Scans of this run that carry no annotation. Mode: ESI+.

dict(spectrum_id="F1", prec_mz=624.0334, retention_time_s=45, mz_array=[622.028,540.005,477.989,558.012,475.992,393.968], intensity_array=[1000,180,78,65,60,49])

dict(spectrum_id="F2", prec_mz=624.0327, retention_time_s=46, mz_array=[622.028,540.006,477.988,475.990,393.969,558.016], intensity_array=[1000,151,73,51,43,41])

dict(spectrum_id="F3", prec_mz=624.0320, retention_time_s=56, mz_array=[622.029,540.006,477.987,558.018,475.991,393.969], intensity_array=[1000,156,75,49,47,46])

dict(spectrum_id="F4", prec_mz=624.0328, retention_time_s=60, mz_array=[622.028,540.005,477.989,558.017], intensity_array=[1000,166,49,44])

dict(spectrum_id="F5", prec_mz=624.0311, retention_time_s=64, mz_array=[622.029,540.004,477.987,413.977,558.016], intensity_array=[1000,122,61,49,43])

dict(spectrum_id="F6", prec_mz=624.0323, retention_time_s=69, mz_array=[622.029,540.005,477.989,475.994], intensity_array=[1000,141,58,46])

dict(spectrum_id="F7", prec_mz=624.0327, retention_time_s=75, mz_array=[622.029,540.005,477.986,558.017,393.970], intensity_array=[1000,134,64,49,41])

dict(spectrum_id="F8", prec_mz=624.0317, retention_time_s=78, mz_array=[622.029,540.004,558.014,477.990,624.030], intensity_array=[1000,151,63,55,43])

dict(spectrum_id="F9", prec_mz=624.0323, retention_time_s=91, mz_array=[622.029,540.005,558.018,477.987,393.970], intensity_array=[1000,172,78,58,45])

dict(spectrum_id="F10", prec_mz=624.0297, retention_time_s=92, mz_array=[622.028,540.005,558.016,393.971,477.987], intensity_array=[1000,157,53,52,49])

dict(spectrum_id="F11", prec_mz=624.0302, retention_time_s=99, mz_array=[622.028,540.005,477.989], intensity_array=[1000,150,55])

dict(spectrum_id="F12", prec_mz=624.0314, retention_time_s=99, mz_array=[622.029,540.005,558.014,477.988,393.971,331.954,455.985], intensity_array=[1000,172,71,58,52,41,40])

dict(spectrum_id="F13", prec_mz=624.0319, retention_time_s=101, mz_array=[622.028,540.004,477.989,558.014], intensity_array=[1000,168,51,50])

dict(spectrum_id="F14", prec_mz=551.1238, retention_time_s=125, mz_array=[163.039,164.043,411.060,429.070,213.006,374.078,145.030,393.047,218.996,405.067,345.050,387.053,377.081,135.047,185.009,341.053,255.016,367.031], intensity_array=[1000,202,136,108,92,69,68,68,68,66,58,55,52,50,48,46,44,41])

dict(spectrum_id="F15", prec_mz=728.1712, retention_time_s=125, mz_array=[163.040,377.083,164.043,355.104,378.087,215.052], intensity_array=[1000,721,117,85,82,51])

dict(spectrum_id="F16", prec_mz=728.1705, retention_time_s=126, mz_array=[163.040,377.083,164.043,378.088,355.103,359.068,215.054], intensity_array=[1000,911,149,100,84,58,54])

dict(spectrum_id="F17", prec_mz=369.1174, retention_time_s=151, mz_array=[177.055,145.029,178.057,117.035,351.101,207.101], intensity_array=[1000,330,111,66,50,49])

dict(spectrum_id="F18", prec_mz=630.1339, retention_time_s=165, mz_array=[303.052,331.100,325.032,185.010,377.017,201.007,485.038,324.024,503.048,359.008,304.053,347.068,129.056,219.016,158.998,487.083,476.084,261.038,143.002,340.997,334.062,182.995], intensity_array=[1000,926,386,317,274,262,252,243,222,204,189,175,169,166,161,156,141,137,135,119,116,113])

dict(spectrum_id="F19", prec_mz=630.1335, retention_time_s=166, mz_array=[331.099,303.050,325.032,304.054,377.017,201.009,334.063,359.006,395.024,158.997,401.018,503.050,340.996,419.026,185.014,347.065,443.029,324.025,245.031,129.055,337.181,261.033], intensity_array=[1000,954,302,286,278,223,223,198,179,172,163,158,144,125,125,107,103,100,98,96,93,89])

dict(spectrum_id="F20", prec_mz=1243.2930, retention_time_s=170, mz_array=[633.141,634.144,331.098,303.050,325.031,635.143,332.102,649.104], intensity_array=[1000,299,183,162,63,63,49,40])

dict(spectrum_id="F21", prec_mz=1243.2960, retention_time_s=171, mz_array=[633.141,634.142,635.148,331.100,629.047,303.048,325.033,332.111], intensity_array=[1000,294,117,110,72,70,61,59])

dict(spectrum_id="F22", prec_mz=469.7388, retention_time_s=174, mz_array=[460.734,461.234,412.320,461.738,177.056,413.322,234.114,292.203,145.050,147.044,322.212,451.221,112.076,163.061,253.194,127.039,157.104], intensity_array=[1000,447,304,196,143,122,102,75,72,72,65,60,56,50,43,43,42])

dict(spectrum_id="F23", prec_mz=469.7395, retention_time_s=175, mz_array=[460.734,461.235,412.320,461.737,413.323,112.077,177.055,292.202,234.112,390.175,145.050,462.235,127.041,163.061], intensity_array=[1000,493,275,185,115,112,99,83,81,74,72,67,42,41])

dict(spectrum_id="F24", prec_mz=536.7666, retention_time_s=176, mz_array=[526.753,527.257,527.759,528.261,457.204,457.707,112.077,145.049,458.209,456.195,412.321,287.138,413.326,253.197,163.061], intensity_array=[1000,796,234,141,137,98,94,92,88,83,70,59,53,50,41])

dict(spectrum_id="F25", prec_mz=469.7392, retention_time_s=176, mz_array=[460.734,461.742,461.235,177.055,462.241,412.320,414.335,292.202,234.112,390.176,451.220,322.210,462.742,147.045,391.182,145.051,204.102,413.322,112.076,452.224,390.677,430.331], intensity_array=[1000,958,581,552,545,464,335,310,297,251,244,219,218,201,189,182,164,156,137,134,121,121])

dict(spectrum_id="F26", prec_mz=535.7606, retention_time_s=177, mz_array=[526.755,527.256,527.760,412.320,145.049,528.260,112.077,163.060,456.196,456.698,253.195,413.324,535.757,457.203,287.136,133.051], intensity_array=[1000,597,244,239,154,127,113,76,62,57,55,49,48,46,44,41])

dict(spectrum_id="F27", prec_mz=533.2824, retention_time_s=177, mz_array=[526.754,527.761,527.255,412.320,414.335,145.049,528.266,456.195,253.193,112.078,430.327,127.039,163.060,413.322,457.202,273.223,456.700,415.339,461.743,432.338,133.050,115.040], intensity_array=[1000,563,521,247,209,209,155,132,132,119,117,109,95,86,78,76,70,66,65,60,59,55])

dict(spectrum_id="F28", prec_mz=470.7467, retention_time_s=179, mz_array=[461.743,462.243,414.336,462.744,391.185,415.338,112.076,460.733,145.050,177.056,432.347,461.233,163.060,391.685,127.040,161.134], intensity_array=[1000,642,371,181,114,113,90,88,81,79,60,58,57,44,40,40])

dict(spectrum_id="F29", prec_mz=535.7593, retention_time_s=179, mz_array=[527.763,528.264,414.335,526.754,528.765,457.205,145.050,527.257,112.076,457.706,415.339,163.060,456.197,412.319,127.039,529.265,456.698,161.132,115.040], intensity_array=[1000,501,235,209,191,161,158,107,84,82,75,72,68,63,56,46,45,43,43])

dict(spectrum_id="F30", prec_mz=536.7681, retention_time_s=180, mz_array=[527.764,528.265,414.336,528.766,457.205,112.077,145.050,529.266,415.338], intensity_array=[1000,457,162,158,101,67,59,44,43])

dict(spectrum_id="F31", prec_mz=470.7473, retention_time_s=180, mz_array=[461.741,462.243,414.336,391.184,462.743,460.732,391.686,390.176,415.339,432.347,145.051,112.077,127.038,470.743,273.218,255.211,161.132,463.245,461.235], intensity_array=[1000,491,297,256,156,109,98,92,86,86,81,65,51,51,48,45,44,42,40])

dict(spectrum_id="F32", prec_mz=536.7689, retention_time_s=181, mz_array=[527.764,528.265,457.205,528.765,414.336,457.707,145.050,415.338,112.077,529.265,255.211,161.132,163.061,432.347,115.039,536.766], intensity_array=[1000,506,246,206,197,145,83,68,57,51,49,47,45,44,43,42])

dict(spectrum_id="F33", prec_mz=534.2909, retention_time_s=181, mz_array=[527.763,528.264,457.205,414.335,528.765,457.706,432.346,163.060,145.050,415.338,255.210,127.040,112.077,273.220,435.272,115.040,161.132,97.029], intensity_array=[1000,459,368,323,141,138,136,123,122,110,95,64,59,55,52,52,52,45])

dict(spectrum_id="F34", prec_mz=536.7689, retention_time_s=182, mz_array=[527.763,457.205,528.264,457.706,528.765,414.335,161.133,255.210,432.346,145.050,458.208,536.768,415.338,273.221,112.077,163.060,435.273,529.268,526.753,527.253,115.039,456.197], intensity_array=[1000,725,555,257,196,181,151,144,136,124,96,83,80,70,68,64,64,61,59,48,46,44])

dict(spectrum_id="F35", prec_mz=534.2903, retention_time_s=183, mz_array=[527.763,457.206,528.264,414.336,457.707,145.050,432.344,255.210,456.197,161.133,163.060,415.337,528.766,133.050,273.221,127.040,456.697,115.040,435.274,458.206,526.755,527.254], intensity_array=[1000,738,437,395,274,273,208,195,184,130,129,124,118,114,106,98,94,93,92,89,84,78])

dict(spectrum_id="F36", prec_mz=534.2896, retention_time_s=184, mz_array=[527.764,457.206,528.261,457.707,145.051,414.335,456.198,526.755,161.133,528.763,115.040,127.040,255.210,432.347,527.258,163.062,415.341,273.221,133.049,430.330,456.702,97.028], intensity_array=[1000,780,613,310,292,290,255,245,235,182,174,156,150,125,121,119,109,104,102,101,98,84])

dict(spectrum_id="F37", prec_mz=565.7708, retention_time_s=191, mz_array=[535.760,536.263,526.756,457.203,527.255,565.768,536.760,457.707,145.050,161.131,490.350,512.241,430.331,556.759,255.210,121.066,537.265,163.060,491.354,97.029,512.737,431.334], intensity_array=[1000,596,529,410,322,310,282,274,254,232,191,189,180,179,147,131,117,109,105,105,102,101])

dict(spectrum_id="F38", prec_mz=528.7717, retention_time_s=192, mz_array=[528.772,416.351,457.205,519.763,417.354,520.263,145.050,457.706,255.211,163.060,161.133,458.206,520.761,127.040,115.039,133.050,462.750,273.220,97.029,479.133,418.357,256.214], intensity_array=[1000,175,87,58,57,51,51,50,34,32,24,22,21,21,20,19,16,14,14,12,11,10])

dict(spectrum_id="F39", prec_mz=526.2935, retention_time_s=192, mz_array=[416.352,457.205,145.050,417.354,163.060,255.211,519.765,520.261,457.707,127.040,97.029,115.040,133.050,161.133,273.221,520.763,126.129,241.071,114.092,398.342,435.271,259.081], intensity_array=[1000,330,291,269,239,223,202,150,149,111,97,94,93,88,75,66,65,63,62,54,53,48])

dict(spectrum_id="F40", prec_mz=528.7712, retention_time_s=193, mz_array=[528.771,416.352,457.205,417.354,519.768,145.049,457.706,520.264,255.212,163.060,161.132,127.039,97.029,133.050,520.763,114.092,115.040,521.268,435.272,418.358,458.206,241.071], intensity_array=[1000,205,121,75,68,62,57,53,47,42,33,31,29,26,23,19,18,16,16,16,15,15])

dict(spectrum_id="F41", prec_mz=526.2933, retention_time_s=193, mz_array=[416.352,417.355,145.050,519.765,457.205,255.212,457.706,115.040,127.039,161.133,163.060,520.263,147.118,97.030,273.220,414.332,133.050,241.070,520.766,458.209,479.131,162.136], intensity_array=[1000,445,401,358,351,296,218,207,201,190,187,176,106,93,87,82,77,72,57,57,56,55])

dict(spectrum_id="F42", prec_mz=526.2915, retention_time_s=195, mz_array=[416.351,145.051,417.355,163.060,428.352,127.040,255.210,115.038,519.761,520.276,256.215,133.050,414.338,457.710,223.064,457.208,97.028,241.072,432.352,273.222,447.735,161.134], intensity_array=[1000,415,343,299,248,232,210,201,193,152,142,138,137,133,130,129,110,101,99,91,89,89])

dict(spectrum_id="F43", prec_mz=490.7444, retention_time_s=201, mz_array=[460.734,390.177,461.236,490.744,390.678,472.341,461.736,412.320,451.727,149.096,452.223,253.196,163.060,145.050,413.323,452.721,446.222,271.206,163.112,131.085,127.040,157.102], intensity_array=[1000,529,451,271,242,228,196,179,121,118,116,112,93,88,82,76,72,67,62,57,56,45])

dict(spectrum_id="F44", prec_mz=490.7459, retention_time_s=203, mz_array=[460.734,390.177,461.236,412.321,390.678,472.340,490.745,461.736,145.049,446.220,149.097,452.225,253.195,271.208,451.728,157.103,391.179,413.321,163.060,452.726,131.086,163.111], intensity_array=[1000,480,443,218,217,171,161,133,118,115,99,98,97,81,74,67,66,61,59,54,53,51])

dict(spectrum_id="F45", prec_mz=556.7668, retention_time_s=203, mz_array=[526.755,527.257,456.198,527.759,456.700,556.766,253.196,149.096,145.050,412.321,518.245,472.341,528.261,517.751,163.113,157.102,512.240,457.201,271.206,163.061,413.323,115.040], intensity_array=[1000,571,329,216,177,175,147,139,137,121,118,105,87,85,84,83,74,69,65,60,51,51])

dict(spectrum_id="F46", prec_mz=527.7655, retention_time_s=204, mz_array=[527.767,414.337,518.758,456.198,519.257,253.195,145.050,415.340,519.757,163.061,456.699,461.741,157.102,115.040,127.040,271.206,133.051,479.136,97.029,147.117,396.326,457.202], intensity_array=[1000,226,105,85,78,58,56,50,35,32,28,23,21,19,18,18,18,16,13,13,13,12])

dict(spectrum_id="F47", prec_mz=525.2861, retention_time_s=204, mz_array=[414.337,145.051,518.758,415.340,456.198,519.256,253.196,163.061,115.040,127.040,456.700,97.029,519.756,157.102,133.051,461.743,271.206,396.325,241.072,295.102,357.834,479.137], intensity_array=[1000,337,309,238,219,178,169,166,106,101,96,87,77,64,58,55,52,49,48,48,45,42])

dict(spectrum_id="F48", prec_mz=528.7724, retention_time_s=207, mz_array=[528.774,416.352,457.206,519.766,145.050,417.355,520.265,457.708,255.211,163.060,358.172,161.133,115.040,127.040,520.765,273.222,97.030,133.050,458.208,462.750,398.342,126.129], intensity_array=[1000,230,112,98,72,71,66,55,47,47,46,38,26,26,26,22,21,17,17,16,13,13])

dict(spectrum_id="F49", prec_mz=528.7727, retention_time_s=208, mz_array=[528.775,416.353,519.766,457.206,520.266,145.051,417.356,255.211,457.708,163.061,358.172,520.765,161.133,127.040,115.040,97.030,462.750,133.050,273.221,458.208,418.358,479.137], intensity_array=[1000,270,119,114,85,68,66,59,57,42,40,34,33,31,28,26,21,20,19,19,16,14])

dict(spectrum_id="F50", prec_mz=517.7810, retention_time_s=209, mz_array=[416.354,417.356,145.051,163.061,255.211,115.040,127.040], intensity_array=[1000,248,166,109,86,55,44])

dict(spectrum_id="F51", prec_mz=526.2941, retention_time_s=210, mz_array=[416.353,457.207,417.356,145.051,519.767,520.265,255.212,163.061,457.707,161.133,358.172,115.040,127.040,520.764,97.030,462.750,133.051,273.221,295.103,114.093,435.274,479.137], intensity_array=[1000,401,287,286,280,226,171,165,156,122,97,91,84,74,66,60,60,52,49,44,43,42])

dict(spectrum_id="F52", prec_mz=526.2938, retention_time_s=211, mz_array=[416.353,457.206,519.766,145.050,417.355,520.263,163.060,457.707,255.211,161.133,127.040,115.041,97.030,520.763,358.172,133.050,273.222,462.749,126.129,479.138,458.208,114.092], intensity_array=[1000,483,381,335,295,249,224,177,176,134,124,117,93,84,76,74,59,59,55,50,50,49])

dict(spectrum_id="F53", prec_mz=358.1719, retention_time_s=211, mz_array=[161.133,201.007,255.211,182.034,191.039,261.028,219.018,242.055,273.221,158.997,176.035,257.061,147.117,263.059,308.079,97.028,317.079,145.050,329.082,127.041,161.027,279.040], intensity_array=[1000,589,566,470,454,438,416,415,407,335,295,270,260,244,239,226,215,204,200,192,177,176])

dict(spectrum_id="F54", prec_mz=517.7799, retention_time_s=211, mz_array=[416.352,417.355,145.050,163.061,255.211,127.040,115.040,97.029,161.133,295.102,273.221,133.050,418.359,414.335], intensity_array=[1000,341,252,150,136,99,72,70,66,60,56,55,46,44])

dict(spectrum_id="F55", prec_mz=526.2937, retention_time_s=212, mz_array=[416.352,457.205,519.765,145.050,417.355,520.263,255.211,457.707,161.133,163.061,115.040,127.039,97.029,133.050,520.766,273.222,462.747,418.356,479.135,124.112,241.071,114.092], intensity_array=[1000,583,494,299,278,250,209,202,182,158,146,128,121,99,97,93,89,71,65,61,56,55])

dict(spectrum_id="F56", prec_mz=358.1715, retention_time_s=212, mz_array=[255.208,201.007,161.133,261.028,273.222,257.059,191.038,182.033,242.052,173.132,219.018,97.030,147.116,159.116,170.997,316.264,158.997,263.060,248.054,145.049,189.009,251.057], intensity_array=[1000,933,889,823,719,603,593,524,518,495,495,448,440,439,427,427,414,401,384,364,331,314])

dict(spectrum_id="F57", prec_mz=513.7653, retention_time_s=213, mz_array=[513.766,416.351,442.199,145.050,255.211,504.759,115.039,414.337,163.061,417.355,97.030,443.198,161.133,259.080,273.220,127.040,241.071,505.258,211.059,415.336,133.050,147.116], intensity_array=[1000,755,161,149,136,124,110,106,83,81,71,68,67,51,47,46,46,46,43,43,42,41])

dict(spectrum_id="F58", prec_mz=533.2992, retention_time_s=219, mz_array=[430.366,529.768,527.274,145.050,530.275,526.775,530.775,431.370,457.206,469.757,416.350,127.041,163.057], intensity_array=[1000,862,799,729,715,679,602,572,407,381,363,354,339])

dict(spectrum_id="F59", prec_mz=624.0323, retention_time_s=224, mz_array=[622.029,540.005,477.987,558.015], intensity_array=[1000,141,70,59])

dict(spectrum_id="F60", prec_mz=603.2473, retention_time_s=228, mz_array=[438.238,147.044,603.248,204.103,292.200,439.240,530.228,531.228,312.120,530.734,437.140,476.184,420.224,419.129,460.213,321.122,275.170,457.206,494.181,477.174,403.160], intensity_array=[1000,680,634,546,536,416,355,298,270,269,247,236,188,171,170,166,156,154,142,129,128])

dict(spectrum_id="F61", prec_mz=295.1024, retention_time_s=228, mz_array=[147.045,119.050,204.103,148.047,292.202,205.104,91.056], intensity_array=[1000,220,217,147,108,62,40])

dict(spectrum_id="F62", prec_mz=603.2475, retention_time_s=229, mz_array=[438.237,603.245,530.231,147.045,292.201,204.100,530.736,421.208,312.117,423.124,439.243,321.124,148.048,531.228,275.173,460.221,494.196,476.183,457.206,419.124,218.118,405.124], intensity_array=[1000,898,805,769,678,517,430,338,325,318,309,308,264,256,207,204,192,184,174,166,158,155])

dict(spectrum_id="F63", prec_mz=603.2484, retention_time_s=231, mz_array=[603.249,147.045,438.238,312.116,204.102,530.731,530.229,292.202,421.210,439.240,321.115,275.174,476.183,531.234,293.201,437.135,494.197,239.090,405.104,460.215,420.224,419.130], intensity_array=[1000,814,552,486,460,402,391,351,218,178,151,136,126,118,117,110,108,104,102,92,86,76])

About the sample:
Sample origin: Solanum lycopersicum
Instrument: maXis
Method: maXis QTOF, C18, positive mode
Material: flower
Dataset: 3D Nightshade MaXis
